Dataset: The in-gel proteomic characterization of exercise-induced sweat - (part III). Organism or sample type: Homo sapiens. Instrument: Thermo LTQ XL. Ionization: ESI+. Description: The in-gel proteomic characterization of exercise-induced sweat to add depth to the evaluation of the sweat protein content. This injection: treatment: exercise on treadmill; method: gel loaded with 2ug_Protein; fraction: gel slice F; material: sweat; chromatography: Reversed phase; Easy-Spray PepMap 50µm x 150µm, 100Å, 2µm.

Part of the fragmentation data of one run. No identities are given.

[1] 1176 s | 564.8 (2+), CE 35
# above 60% of base peak
513.4 628.4
# 25-60%
547.0 814.4
# 5-25%
246.2 483.1 598.3 757.4 865.3 885.5

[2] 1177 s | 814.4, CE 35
# above 60% of base peak
513.4
# below 5%
496.5 628.5

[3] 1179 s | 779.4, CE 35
# above 60% of base peak
338.2 762.4
# 25-60%
744.5 761.5
# 5-25%
407.1 475.2 520.1 560.4 605.4 760.6

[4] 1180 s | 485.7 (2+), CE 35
# above 60% of base peak
676.4
# 25-60%
214.1 453.9 477.0
# 5-25%
295.0 347.2 412.4 476.3 547.4 677.4

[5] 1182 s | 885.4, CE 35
# above 60% of base peak
513.4
# below 5%
496.3 628.4 866.4 867.4 868.5

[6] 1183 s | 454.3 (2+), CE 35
# above 60% of base peak
445.8
# 25-60%
779.5
# 5-25%
446.4 616.4 761.5 780.6
# below 5%
147.0 373.3 744.5 762.5

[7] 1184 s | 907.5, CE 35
# above 60% of base peak
761.5 779.4 889.5
# 25-60%
648.4 743.4 890.5
# 5-25%
630.4 631.3 733.5 744.4

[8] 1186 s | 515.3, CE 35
# above 60% of base peak
497.4 498.4
# 25-60%
175.1 242.0 257.1 480.3 481.3 496.5
# 5-25%
274.2 341.2

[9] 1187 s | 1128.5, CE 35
# above 60% of base peak
513.4 1110.6
# 5-25%
999.7
# below 5%
495.3 1111.7

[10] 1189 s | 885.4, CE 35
# above 60% of base peak
513.4
# below 5%
496.5 628.5 866.6 867.5 868.4

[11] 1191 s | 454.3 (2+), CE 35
# above 60% of base peak
445.8
# 25-60%
779.5
# 5-25%
446.4 616.4 761.6 780.5
# below 5%
147.1 373.3 744.5 761.0

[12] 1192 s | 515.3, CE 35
# above 60% of base peak
257.1 497.4 498.4
# 25-60%
175.1 242.0 480.6 481.4 496.5
# 5-25%
274.2 341.2

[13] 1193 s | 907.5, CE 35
# above 60% of base peak
761.5 779.6 889.6
# 25-60%
648.3 743.4 889.0
# 5-25%
630.4 733.4 744.4 890.6

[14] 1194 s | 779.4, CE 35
# above 60% of base peak
338.1 762.4
# 25-60%
744.4 761.4
# 5-25%
321.3 475.4 520.2 560.3 605.2 760.4

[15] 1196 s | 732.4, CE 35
# above 60% of base peak
714.5
# 25-60%
713.5 715.5
# 5-25%
384.2 483.2 696.4 697.4 698.4 701.8 702.5

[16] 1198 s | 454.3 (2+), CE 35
# above 60% of base peak
445.9
# 25-60%
779.5
# 5-25%
616.3 761.4 780.5
# below 5%
147.1 231.1 373.4 676.4 744.5

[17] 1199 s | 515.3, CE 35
# above 60% of base peak
481.4 497.4 498.4
# 25-60%
175.1 242.2 257.2 480.4 496.4
# 5-25%
225.0 341.2

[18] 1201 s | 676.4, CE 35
# above 60% of base peak
658.5
# 25-60%
389.3 502.3 512.2 657.7
# 5-25%
258.2 270.0 276.2 530.3 655.4

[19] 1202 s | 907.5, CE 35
# above 60% of base peak
761.5 779.5 889.6
# 25-60%
648.3 890.5
# 5-25%
357.3 630.4 733.6 743.5 888.9

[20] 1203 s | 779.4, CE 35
# above 60% of base peak
338.2 761.7 762.5
# 25-60%
760.8
# 5-25%
321.2 407.2 475.3 560.4 588.1 744.4

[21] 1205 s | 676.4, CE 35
# above 60% of base peak
658.4
# 25-60%
389.3 502.3
# 5-25%
258.1 270.0 276.1 512.4 530.4 655.4 657.5

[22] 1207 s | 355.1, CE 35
# above 60% of base peak
266.9
# 5-25%
285.1 337.1 339.1
# below 5%
284.4 309.0 336.4 338.1 346.1

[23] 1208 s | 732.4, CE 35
# above 60% of base peak
714.5
# 25-60%
713.6 715.4
# 5-25%
384.2 483.2 501.4 696.6 697.5 702.5 722.9

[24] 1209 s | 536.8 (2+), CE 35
# above 60% of base peak
519.3
# 25-60%
418.3 477.3 518.4
# 5-25%
381.3 517.3 527.1 527.8 637.2 702.3

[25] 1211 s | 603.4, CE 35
# above 60% of base peak
389.3 584.6 585.5 593.8
# 25-60%
215.0 258.2 276.2 457.2 594.6
# 5-25%
586.4

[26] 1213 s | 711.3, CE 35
# above 60% of base peak
333.2 565.3
# 25-60%
315.2 379.2 443.3 444.3 693.4 694.5
# 5-25%
298.2 461.3

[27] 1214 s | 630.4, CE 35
# above 60% of base peak
613.4
# 5-25%
386.2 513.5 514.4 612.6
# below 5%
341.5 456.3 515.5 595.3 611.6

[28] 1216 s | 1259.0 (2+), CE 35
# above 60% of base peak
1341.7
# 25-60%
1097.1 1178.1
# 5-25%
772.9 853.9 934.9 1016.0 1305.6 1342.7 1503.7

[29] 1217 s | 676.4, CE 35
# above 60% of base peak
658.5
# 25-60%
389.3 512.3 657.6
# 5-25%
258.1 270.3 276.2 502.5 530.4 655.4

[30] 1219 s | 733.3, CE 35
# above 60% of base peak
605.3
# 5-25%
419.2 714.4 715.4
# below 5%
483.2 575.3 697.4 702.5 703.5 716.4

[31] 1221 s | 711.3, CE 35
# above 60% of base peak
333.2 565.3
# 25-60%
315.1 379.3 443.3 444.3 693.5 694.4
# 5-25%
298.1 461.3

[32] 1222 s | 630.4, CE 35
# above 60% of base peak
613.4
# 5-25%
386.3 514.4 595.4 612.6
# below 5%
228.0 341.2 456.3 513.5 515.5

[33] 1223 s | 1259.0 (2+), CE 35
# above 60% of base peak
1341.6
# 25-60%
1015.8 1097.0 1178.1
# 5-25%
772.8 853.9 935.0 1305.7 1342.7 1503.7

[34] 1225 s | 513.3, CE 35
# above 60% of base peak
496.3
# 25-60%
175.1 268.1 311.2 339.2 453.3 495.3
# 5-25%
356.2 479.4 494.4

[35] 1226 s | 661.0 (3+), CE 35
# above 60% of base peak
579.9 588.9 643.4
# 25-60%
633.8 642.4 649.4 787.4 813.0 877.6
# 5-25%
788.4

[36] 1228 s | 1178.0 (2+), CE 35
# above 60% of base peak
1341.6
# 25-60%
1016.0 1097.0
# 5-25%
773.0 854.0 935.0 1138.6 1305.7 1342.6 1503.8

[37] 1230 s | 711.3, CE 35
# above 60% of base peak
333.2 444.3 565.2
# 25-60%
315.2 379.1 443.3 693.4 694.3
# 5-25%
298.2 461.4

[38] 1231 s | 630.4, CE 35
# above 60% of base peak
613.5
# 25-60%
612.7
# 5-25%
386.2 514.4 595.4
# below 5%
341.3 456.3 513.4 515.5 611.4

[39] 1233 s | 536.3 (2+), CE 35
# above 60% of base peak
417.3 516.4 517.5 518.3 519.1 907.3
# 25-60%
353.2 415.3 637.2 701.5

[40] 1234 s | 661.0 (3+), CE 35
# above 60% of base peak
580.1 589.1 643.3 649.6
# 25-60%
634.2 642.3 644.4 787.3
# 5-25%
788.3 812.9

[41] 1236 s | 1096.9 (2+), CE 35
# above 60% of base peak
1016.1 1341.7
# 25-60%
935.1
# 5-25%
671.3 773.0 853.9 1138.6 1305.6 1342.7 1503.7

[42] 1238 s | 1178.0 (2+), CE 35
# above 60% of base peak
1341.7
# 25-60%
1015.9 1096.8
# 5-25%
671.5 773.0 853.8 935.0 1014.4 1305.6 1503.7

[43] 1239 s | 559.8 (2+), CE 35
# above 60% of base peak
528.1
# 25-60%
551.2
# 5-25%
519.2 542.5 711.5 775.4 776.6 926.5 990.6 991.7

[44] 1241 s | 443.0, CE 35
# above 60% of base peak
266.0
# 25-60%
200.0 265.1 424.3 425.3 426.2
# 5-25%
297.3 323.0 336.1 434.0

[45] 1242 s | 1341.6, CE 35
# above 60% of base peak
1221.6
# 25-60%
1121.5 1138.7 1323.6 1324.6
# 5-25%
606.3 848.6 1104.6 1232.7 1250.7

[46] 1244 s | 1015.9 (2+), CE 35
# above 60% of base peak
1341.7
# 25-60%
935.1 1342.7
# 5-25%
671.3 772.9 853.9 1138.6 1305.6
# below 5%
528.1 1503.7

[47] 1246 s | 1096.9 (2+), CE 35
# above 60% of base peak
1341.6
# 25-60%
934.9 1016.1
# 5-25%
671.5 773.0 853.8 935.6 1305.6 1342.7 1503.6

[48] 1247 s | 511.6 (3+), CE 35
# above 60% of base peak
479.5 718.7
# 25-60%
430.2 501.4 629.5 670.1
# 5-25%
493.1 500.0 552.5 694.2

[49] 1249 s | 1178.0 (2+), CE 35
# above 60% of base peak
1097.1 1341.7
# 25-60%
935.0 1016.0
# 5-25%
772.8 853.9 1305.5 1341.1 1342.7 1503.6

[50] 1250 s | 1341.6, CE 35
# above 60% of base peak
1221.6
# 25-60%
1121.6 1323.6 1324.6
# 5-25%
606.4 848.5 1104.7 1138.6 1232.6 1250.7

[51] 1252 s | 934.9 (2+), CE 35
# above 60% of base peak
1341.6
# 5-25%
671.4 773.0 853.9 1138.6 1305.6
# below 5%
366.3 528.2 569.8 1323.6

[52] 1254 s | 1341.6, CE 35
# above 60% of base peak
1221.6
# 25-60%
1121.7 1323.6 1324.7
# 5-25%
606.3 848.5 1121.0 1138.5 1232.7 1250.6

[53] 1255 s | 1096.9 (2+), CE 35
# above 60% of base peak
1016.1 1341.6
# 25-60%
935.1 1342.6
# 5-25%
671.4 772.9 853.9 1138.7 1305.6 1503.7

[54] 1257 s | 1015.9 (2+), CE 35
# above 60% of base peak
1341.6
# 25-60%
934.8
# 5-25%
671.4 773.0 853.9 962.6 997.4 998.4 1138.7 1305.7

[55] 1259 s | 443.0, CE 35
# above 60% of base peak
266.0
# 25-60%
200.0 265.0 425.4 426.1
# 5-25%
232.0 297.1 323.1 336.0 424.4

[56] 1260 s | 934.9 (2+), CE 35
# above 60% of base peak
1341.7
# 25-60%
671.6 854.1 1342.7
# 5-25%
366.0 773.1 1138.6 1305.6
# below 5%
528.2 1306.7

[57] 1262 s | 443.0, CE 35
# above 60% of base peak
266.0
# 25-60%
200.0 265.1 425.2 426.1
# 5-25%
231.9 297.2 323.1 336.1 424.1

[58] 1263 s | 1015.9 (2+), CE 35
# above 60% of base peak
1341.6
# 25-60%
934.9
# 5-25%
671.3 772.8 853.8 962.6 997.4 998.6 1138.8 1305.6

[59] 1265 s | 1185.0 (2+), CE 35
# above 60% of base peak
1355.7
# 25-60%
1023.0 1103.9
# 5-25%
861.1 941.9 1104.6 1152.7 1319.6 1356.8 1517.6

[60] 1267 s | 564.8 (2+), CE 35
# above 60% of base peak
513.4 628.4
# 25-60%
547.2 555.2 814.5
# 5-25%
483.1 546.3 556.1 598.1 616.2

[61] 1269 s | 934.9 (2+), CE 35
# above 60% of base peak
1341.6
# 5-25%
671.3 772.9 853.9 1138.5 1305.6
# below 5%
366.1 528.3 917.4 1323.7

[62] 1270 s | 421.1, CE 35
# above 60% of base peak
210.0
# 25-60%
404.1
# 5-25%
403.3
# below 5%
307.1 402.4 411.9

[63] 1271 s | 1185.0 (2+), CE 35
# above 60% of base peak
1355.6
# 25-60%
1022.9 1104.0
# 5-25%
780.0 860.8 941.8 1014.2 1166.5 1319.3 1517.8

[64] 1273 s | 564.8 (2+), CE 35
# above 60% of base peak
513.4 628.4
# 25-60%
546.8
# 5-25%
246.1 483.0 546.1 547.5 555.7 598.2 814.5

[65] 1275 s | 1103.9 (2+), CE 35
# above 60% of base peak
1023.0 1355.6
# 25-60%
941.8
# 5-25%
678.3 779.9 860.8 1152.6 1319.7 1517.7
# below 5%
1085.6

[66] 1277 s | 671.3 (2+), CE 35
# above 60% of base peak
569.8 1138.6
# 25-60%
735.4
# 5-25%
561.2 606.3 611.3 653.4 848.5 977.5 1121.6

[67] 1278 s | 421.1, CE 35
# above 60% of base peak
210.0
# 25-60%
404.1
# 5-25%
402.5 403.3
# below 5%
178.0 307.1 411.4 412.5

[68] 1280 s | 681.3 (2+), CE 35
# above 60% of base peak
663.5
# 25-60%
419.2
# 5-25%
518.4 567.2 631.4 847.7 925.6 961.5 1062.5 1133.7

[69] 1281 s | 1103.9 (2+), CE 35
# above 60% of base peak
1023.1 1355.7
# 25-60%
942.1 1356.7
# 5-25%
678.4 860.9 861.5 1085.7 1152.6 1517.7

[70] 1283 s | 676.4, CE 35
# above 60% of base peak
658.4
# 5-25%
258.2 270.1 276.1 389.3 401.3 502.5 512.3 530.3 657.1

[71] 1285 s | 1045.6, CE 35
# above 60% of base peak
1027.6
# 25-60%
1015.6 1028.6
# 5-25%
521.2 758.5 845.5 997.7 1001.7 1009.6 1010.6

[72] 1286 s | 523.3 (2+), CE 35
# above 60% of base peak
414.3
# 25-60%
423.3 505.4 758.5
# 5-25%
238.1 379.8 405.6 514.3 590.4 845.5

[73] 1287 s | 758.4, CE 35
# above 60% of base peak
740.6 741.5
# 25-60%
714.6
# 5-25%
480.3 566.4 696.4 698.5 713.9 723.5 739.9

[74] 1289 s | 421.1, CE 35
# above 60% of base peak
210.0
# 25-60%
404.1
# 5-25%
403.3
# below 5%
402.5

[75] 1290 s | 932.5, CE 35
# above 60% of base peak
914.5
# 25-60%
888.5 902.7 915.6
# 5-25%
521.3 741.5 758.5 884.5 896.6 897.5

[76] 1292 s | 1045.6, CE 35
# above 60% of base peak
1027.7
# 25-60%
1001.8 1015.6 1028.7
# 5-25%
741.6 758.4 997.7 1009.6 1010.6 1027.1

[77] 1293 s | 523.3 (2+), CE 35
# above 60% of base peak
414.3
# 25-60%
423.3 505.4
# 5-25%
238.1 379.7 405.6 514.3 590.4 758.5 845.6

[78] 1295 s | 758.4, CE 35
# above 60% of base peak
740.5 741.5
# 25-60%
714.6
# 5-25%
480.3 513.4 698.5 713.9 722.5 723.5 739.8

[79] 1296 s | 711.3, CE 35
# above 60% of base peak
333.2 444.3 565.2
# 25-60%
315.2 379.2 443.3 693.3 694.4
# 5-25%
298.2 461.3

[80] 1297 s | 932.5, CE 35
# above 60% of base peak
914.6
# 25-60%
888.5 902.5 915.6
# 5-25%
741.4 758.4 884.6 896.6 897.6 913.9

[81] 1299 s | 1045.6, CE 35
# above 60% of base peak
1027.6
# 25-60%
1001.5 1015.8 1028.6
# 5-25%
741.4 758.5 983.6 997.6 1009.7 1010.7

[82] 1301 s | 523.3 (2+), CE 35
# above 60% of base peak
414.3
# 25-60%
423.3 505.4
# 5-25%
238.1 379.8 405.8 514.4 590.5 758.5 845.5

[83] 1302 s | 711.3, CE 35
# above 60% of base peak
333.2 443.3 444.3 565.3
# 25-60%
315.1 379.2 693.4 694.3
# 5-25%
223.1 596.9

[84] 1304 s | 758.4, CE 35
# above 60% of base peak
740.5 741.5
# 25-60%
714.5
# 5-25%
480.3 513.4 566.4 698.5 722.6 723.5 739.7

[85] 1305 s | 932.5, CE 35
# above 60% of base peak
914.6
# 25-60%
888.5 902.6 913.9 915.5
# 5-25%
741.5 758.6 884.5 896.6 897.6

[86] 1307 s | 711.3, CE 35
# above 60% of base peak
333.2 565.3
# 25-60%
379.2 443.3 444.3 461.3 693.4 694.3
# 5-25%
315.1 676.3

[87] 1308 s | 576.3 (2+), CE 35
# above 60% of base peak
475.4 484.4 567.4 568.4 839.5
# 25-60%
511.3 558.6 566.4 667.4 768.5

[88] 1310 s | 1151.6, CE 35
# above 60% of base peak
1133.7 1134.7
# 25-60%
566.5 568.3 768.5 839.6 1133.0
# 5-25%
667.6 950.6 1115.4

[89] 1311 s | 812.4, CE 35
# above 60% of base peak
414.3 602.3
# 25-60%
438.2 535.3 747.5 794.5
# 5-25%
357.3 553.2 630.4 795.4

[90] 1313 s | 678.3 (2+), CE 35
# above 60% of base peak
576.9 1152.6
# 25-60%
659.4 660.3 735.4
# 5-25%
606.4 614.5 661.3 848.5 1135.7

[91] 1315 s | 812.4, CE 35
# above 60% of base peak
414.3 602.1
# 25-60%
438.2 747.5 794.5
# 5-25%
357.3 535.2 553.4 630.5 748.5

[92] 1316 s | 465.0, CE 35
# above 60% of base peak
445.0 447.1
# 5-25%
446.3 448.1 455.7 456.5
# below 5%
256.1 351.1 430.1 455.1

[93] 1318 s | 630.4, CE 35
# above 60% of base peak
613.4
# 5-25%
386.2 514.4 595.4 609.0 611.5 612.5
# below 5%
341.3 596.3 620.6

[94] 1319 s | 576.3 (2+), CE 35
# above 60% of base peak
566.6 567.5
# 25-60%
475.3 484.3 557.3 558.1 559.0 560.4 568.4 839.5

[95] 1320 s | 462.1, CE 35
# above 60% of base peak
443.3 444.2 445.1
# 5-25%
178.1 426.5 427.4 428.1 433.2 452.2 453.5

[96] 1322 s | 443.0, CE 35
# above 60% of base peak
266.0
# 25-60%
200.0 265.0 426.1
# 5-25%
156.0 232.1 323.0 336.0 425.4
# below 5%
424.2

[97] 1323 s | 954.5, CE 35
# above 60% of base peak
547.4 661.3 790.4 936.6
# 25-60%
347.2 446.3 491.2 530.3 590.3 676.4

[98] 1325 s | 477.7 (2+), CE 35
# above 60% of base peak
676.4
# 25-60%
203.1 251.1
# 5-25%
279.0 456.8 460.1 468.2 468.8 547.3 677.5

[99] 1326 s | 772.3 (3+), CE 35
# above 60% of base peak
679.9
# 5-25%
674.0 756.0 756.7 791.7 835.2 870.4 871.1 1019.3
# below 5%
905.9

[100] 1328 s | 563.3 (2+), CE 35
# above 60% of base peak
481.9 554.2 721.4
# 25-60%
722.5 865.4
# 5-25%
405.1 443.1 545.4 546.1 554.9

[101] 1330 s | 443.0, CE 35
# above 60% of base peak
266.0
# 25-60%
200.0 265.0 426.1
# 5-25%
156.0 232.0 323.0 336.1 425.4
# below 5%
178.1

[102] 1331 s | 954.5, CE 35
# above 60% of base peak
547.4 590.2 661.3 790.4 936.6
# 25-60%
347.2 530.1 562.0 676.6 935.9

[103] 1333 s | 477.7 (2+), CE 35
# above 60% of base peak
676.4
# 25-60%
203.1 251.1 460.1
# 5-25%
279.0 456.7 459.3 461.2 468.9 677.5

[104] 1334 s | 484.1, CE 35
# above 60% of base peak
467.1
# 25-60%
323.1 377.1 393.0 466.1
# 5-25%
232.1 273.0 425.1 465.2 475.2

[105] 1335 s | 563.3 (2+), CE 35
# above 60% of base peak
554.2 721.5
# 25-60%
482.0 545.2 722.6 865.5
# 5-25%
405.1 443.2 546.1 555.0

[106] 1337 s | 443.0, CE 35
# above 60% of base peak
266.0
# 25-60%
200.0 265.0 426.1
# 5-25%
156.0 232.1 323.0 336.2 425.2
# below 5%
234.0

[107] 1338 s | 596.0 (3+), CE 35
# above 60% of base peak
622.8 716.1
# 25-60%
623.4 672.6 772.7
# 5-25%
425.2 506.2 515.4 565.6 584.2

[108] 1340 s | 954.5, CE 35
# above 60% of base peak
547.4 661.3 790.3 936.6
# 25-60%
347.2 446.3 590.3 676.4 935.7
# 5-25%
808.5

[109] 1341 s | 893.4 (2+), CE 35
# above 60% of base peak
530.3 876.2 1129.6 1244.6 1256.6
# 25-60%
565.4 715.8 772.5 875.4 1238.7

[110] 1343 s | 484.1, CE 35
# above 60% of base peak
467.1
# 25-60%
323.0 377.1 393.2 466.1
# 5-25%
232.0 273.0 307.2 425.1 465.1

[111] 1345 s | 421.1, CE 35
# above 60% of base peak
210.0
# 25-60%
404.0
# 5-25%
403.0
# below 5%
178.0

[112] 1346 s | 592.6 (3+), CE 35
# above 60% of base peak
511.8 766.9
# 25-60%
577.0 718.6 767.6
# 5-25%
226.1 477.8 527.3 581.0 665.1

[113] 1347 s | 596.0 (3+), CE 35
# above 60% of base peak
622.8 715.9
# 25-60%
672.5 772.5
# 5-25%
459.0 506.2 515.4 565.4 578.2 584.1

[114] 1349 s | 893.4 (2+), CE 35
# above 60% of base peak
530.3 875.8
# 25-60%
715.9 772.6 1129.6 1238.7 1244.6 1256.6
# 5-25%
565.5 667.5

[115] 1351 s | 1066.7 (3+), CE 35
# above 60% of base peak
911.7 1048.7 1049.6 1271.5 1417.0
# 25-60%
1007.6 1048.0 1190.5 1453.9
# 5-25%
1002.7

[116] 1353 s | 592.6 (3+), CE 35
# above 60% of base peak
767.1
# 25-60%
511.8 577.0
# 5-25%
226.0 477.9 527.4 581.0 629.5 665.1 718.6

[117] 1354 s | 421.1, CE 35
# above 60% of base peak
210.0
# 25-60%
404.0
# 5-25%
403.0
# below 5%
178.0

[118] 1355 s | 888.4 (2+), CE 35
# above 60% of base peak
767.0
# below 5%
430.3 758.1 767.7 871.1 954.6 1053.6 1152.6 1329.8
